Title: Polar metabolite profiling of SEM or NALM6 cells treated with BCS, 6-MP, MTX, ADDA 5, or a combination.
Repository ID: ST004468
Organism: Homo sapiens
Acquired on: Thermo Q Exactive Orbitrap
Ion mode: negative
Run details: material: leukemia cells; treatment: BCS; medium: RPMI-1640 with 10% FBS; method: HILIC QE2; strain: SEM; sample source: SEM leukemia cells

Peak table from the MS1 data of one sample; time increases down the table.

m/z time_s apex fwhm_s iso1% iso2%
400.653 1132 1.9e5 6 - -
74.962 1132 1.8e5 29 - -
334.732 1132 1.7e5 12 - -
400.904 1132 1.7e5 26 - -
188.871 1132 1.5e5 15 - -
266.929 1132 1.3e5 4 - -
164.979 1133 4.3e5 38 - -
185.977 1133 3.9e5 35 - -
420.864 1133 3.2e5 5 - -
163.995 1133 2.4e5 32 - -
931.194 1133 2.4e5 7 - -
673.798 1133 1.7e5 16 - -
222.916 1133 1.6e5 16 - -
335.057 1133 1.6e5 8 - -
165.974 1133 1.4e5 7 - -
347.864 1133 1.3e5 9 - -
73.978 1133 1.2e5 7 - -
228.944 1135 5.3e5 12 - -
124.973 1135 3.6e5 36 - -
225.969 1135 2.1e5 6 - -
228.843 1135 1.9e5 7 - -
184.969 1136 9.0e5 41 - -
71.014 1136 1.4e5 6 - -
648.120 1137 1.5e5 3 - -
162.955 1139 4.7e5 6 - -
122.974 1139 2.3e5 15 - -
845.727 1139 1.6e5 6 - -
118.943 1140 1.7e5 30 - -
229.021 1140 1.6e5 10 - -
122.933 1140 1.5e5 16 - -
124.003 1140 1.4e5 6 - -
158.936 1143 1.4e5 16 - -
979.346 1143 1.3e5 12 - -
162.954 1146 3.6e5 7 - -
214.000 1148 1.4e5 27 - -
138.943 1151 5.8e5 6 - -
228.944 1151 1.3e5 6 - -
640.782 1152 2.2e5 7 - -
693.765 1152 2.1e5 7 - -
852.714 1152 1.6e5 7 - -
832.715 1152 1.5e5 9 - -
799.730 1152 1.3e5 9 - -
885.698 1152 1.3e5 6 - -
620.786 1153 2.1e5 8 21 -
567.803 1153 1.4e5 8 14 -
840.705 1154 3.4e5 9 20 -
746.747 1154 2.4e5 9 - -
726.750 1154 2.3e5 7 - -
673.769 1154 2.2e5 7 20 -
779.734 1154 2.1e5 7 - -
946.669 1154 2.0e5 9 - -
754.734 1154 1.4e5 6 - -
375.869 1155 2.7e5 10 13 -
408.855 1155 4.7e5 9 14 -
628.773 1155 4.3e5 8 10 7
355.873 1155 4.1e5 8 9 -
522.806 1155 3.9e5 9 6 9
734.737 1155 2.3e5 7 - -
701.752 1155 1.5e5 6 - -
648.769 1155 1.5e5 6 25 -
681.756 1155 1.5e5 6 28 -
416.842 1156 1.4e6 9 5 5
456.835 1156 7.2e5 10 5 -
562.800 1156 2.5e5 9 - -
856.679 1157 2.2e5 6 - -
750.713 1157 1.8e5 8 - -
962.643 1157 1.4e5 6 - -
312.875 1157 1.4e5 11 - -
383.856 1157 1.2e5 8 22 -
644.747 1158 2.5e5 6 16 14
310.878 1158 2.2e6 11 - -
350.871 1158 1.5e6 11 4 6
284.898 1158 2.5e5 11 - -
424.829 1158 2.0e5 6 24 -
363.860 1158 2.0e5 8 19 -
578.774 1158 1.9e5 8 7 20
180.933 1158 1.8e5 17 - -
872.652 1158 1.5e5 6 - -
472.809 1159 4.5e5 9 - -
538.780 1159 3.1e5 8 7 18
660.720 1160 2.0e5 6 16 15
366.845 1161 8.3e5 9 5 13
432.816 1161 8.0e5 8 7 12
554.756 1161 2.5e5 8 8 22
140.941 1161 2.4e5 24 - -
594.748 1161 1.6e5 8 - -
676.696 1161 1.4e5 7 32 30
326.852 1162 1.3e6 12 4 12
488.783 1162 3.9e5 8 3 20
182.932 1163 8.3e5 24 - -
448.790 1163 6.4e5 9 8 21
161.959 1163 2.2e5 23 - -
692.670 1163 1.4e5 8 30 46
382.818 1164 7.2e5 12 5 23
570.729 1164 2.3e5 8 8 32
504.756 1164 3.3e5 11 5 33
586.703 1164 2.1e5 12 12 32
156.953 1164 1.6e5 26 - -
626.697 1164 1.4e5 9 - -
342.826 1166 1.3e6 17 4 -
222.886 1166 7.9e5 23 - -
464.764 1166 5.6e5 12 8 26
194.909 1169 6.1e5 23 - -
344.824 1169 2.4e5 19 5 -
74.968 1172 1.6e5 29 - -
281.249 1172 1.4e5 4 - -
276.854 1173 1.9e6 26 - -
72.970 1173 1.9e6 17 - -
95.986 1173 1.7e6 32 - -
278.852 1173 4.1e5 24 3 7
119.003 1173 1.5e5 31 - -
210.883 1173 1.4e5 21 - -
198.906 1175 1.3e6 26 3 15
139.977 1175 1.3e6 32 - -
156.915 1175 2.3e5 24 - -
336.818 1175 2.1e5 22 - -
376.772 1176 2.7e5 23 - -
154.917 1176 1.6e6 24 - -
292.828 1176 1.2e6 24 3 28
552.678 1176 1.8e5 25 - -
634.626 1176 1.4e5 26 - -
177.933 1176 1.3e5 24 - -
97.984 1178 1.3e5 31 - -
238.860 1179 1.2e6 23 - -
374.774 1179 7.9e5 23 - -
432.739 1179 1.6e5 21 - -
72.970 1181 1.7e6 17 - -
430.740 1182 3.5e5 22 7 -
512.686 1182 2.3e5 23 6 -
